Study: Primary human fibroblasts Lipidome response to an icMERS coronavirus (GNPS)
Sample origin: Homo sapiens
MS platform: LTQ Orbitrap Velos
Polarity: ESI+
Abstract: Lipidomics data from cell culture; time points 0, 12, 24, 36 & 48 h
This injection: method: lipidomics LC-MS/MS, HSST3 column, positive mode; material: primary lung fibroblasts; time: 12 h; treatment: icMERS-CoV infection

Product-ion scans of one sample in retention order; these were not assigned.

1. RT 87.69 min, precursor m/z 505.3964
(253.190, 5)
(281.143, 9)
(283.176, 12)
(371.373, 8)
(417.274, 16)
(420.189, 7)
(421.161, 7)
(431.384, 8)
(445.339, 14)
(447.411, 13)
(449.441, 7)
(459.403, 14)
(463.301, 8)
(469.502, 7)
(484.321, 7)
(487.519, 100)
(488.395, 30)
(496.878, 32)

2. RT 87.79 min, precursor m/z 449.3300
(99.120, 11)
(141.144, 23)
(142.108, 20)
(288.353, 10)
(289.271, 19)
(290.196, 66)
(291.242, 43)
(308.251, 18)
(309.349, 28)
(364.050, 7)
(389.313, 23)
(391.230, 15)
(392.809, 6)
(407.243, 6)
(413.498, 9)
(431.445, 100)
(432.365, 24)
(433.244, 14)

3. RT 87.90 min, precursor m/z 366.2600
(151.822, 8)
(192.234, 8)
(211.074, 12)
(214.086, 10)
(235.097, 7)
(240.155, 8)
(268.226, 10)
(282.129, 11)
(292.259, 13)
(306.229, 28)
(307.199, 33)
(308.130, 22)
(320.396, 26)
(325.213, 11)
(330.986, 25)
(338.380, 9)
(348.242, 100)
(349.238, 63)

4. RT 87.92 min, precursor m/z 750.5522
(364.320, 39)
(365.343, 15)
(387.079, 30)
(390.377, 46)
(478.452, 19)
(602.373, 16)
(626.770, 56)
(665.522, 32)
(690.559, 45)
(691.773, 18)
(692.734, 25)
(707.601, 22)
(708.655, 15)
(714.704, 26)
(715.757, 27)
(732.673, 100)
(733.513, 32)
(741.915, 17)

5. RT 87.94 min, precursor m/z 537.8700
(253.289, 2)
(281.188, 34)
(282.126, 18)
(283.048, 11)
(299.200, 8)
(309.263, 2)
(419.848, 8)
(477.288, 3)
(477.952, 7)
(478.940, 17)
(501.580, 1)
(502.487, 1)
(504.106, 22)
(505.177, 38)
(520.075, 71)
(521.174, 100)

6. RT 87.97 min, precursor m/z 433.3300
(98.984, 100)
(149.023, 2)
(154.119, 1)
(172.976, 1)
(208.952, 25)
(210.949, 34)
(212.946, 4)
(320.918, 6)
(322.916, 5)

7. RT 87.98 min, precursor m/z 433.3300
(127.052, 12)
(141.133, 16)
(149.092, 6)
(154.117, 5)
(208.981, 5)
(211.079, 9)
(275.125, 33)
(289.105, 31)
(293.168, 6)
(307.253, 4)
(318.988, 15)
(320.951, 100)
(321.926, 13)
(322.940, 69)
(323.996, 5)
(345.282, 5)
(415.406, 31)
(416.310, 7)

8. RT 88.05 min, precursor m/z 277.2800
(132.129, 28)
(146.155, 100)
(146.908, 2)
(151.112, 2)
(193.153, 1)
(203.094, 3)
(217.201, 1)
(219.196, 3)
(220.154, 1)
(221.214, 2)
(231.233, 2)
(235.170, 3)
(259.311, 10)
(260.275, 4)

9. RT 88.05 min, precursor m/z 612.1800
(149.044, 14)
(221.084, 20)
(222.084, 5)
(223.080, 9)
(239.094, 13)
(241.090, 6)
(281.051, 7)
(283.047, 6)
(285.009, 11)
(287.006, 9)
(299.061, 13)
(301.058, 11)
(355.069, 58)
(356.069, 37)
(357.066, 100)
(402.981, 7)
(417.034, 13)
(420.991, 5)

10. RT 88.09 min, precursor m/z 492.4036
(325.319, 12)
(343.226, 12)
(393.048, 11)
(404.127, 6)
(405.324, 11)
(407.278, 11)
(414.420, 7)
(432.247, 31)
(433.346, 17)
(434.310, 22)
(436.472, 7)
(447.416, 69)
(449.309, 8)
(450.365, 12)
(457.350, 13)
(474.509, 100)
(475.334, 47)
(483.854, 10)

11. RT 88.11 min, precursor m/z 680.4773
(371.249, 6)
(546.673, 5)
(568.544, 7)
(586.574, 6)
(592.589, 10)
(593.621, 25)
(595.404, 11)
(606.530, 8)
(619.327, 6)
(620.677, 9)
(621.542, 8)
(622.549, 13)
(623.928, 11)
(624.644, 23)
(644.746, 11)
(645.542, 13)
(662.581, 100)
(663.659, 63)

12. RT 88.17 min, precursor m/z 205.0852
(100.018, 17)
(121.100, 44)
(135.116, 34)
(149.132, 39)
(159.116, 24)
(187.112, 24)
(205.087, 100)
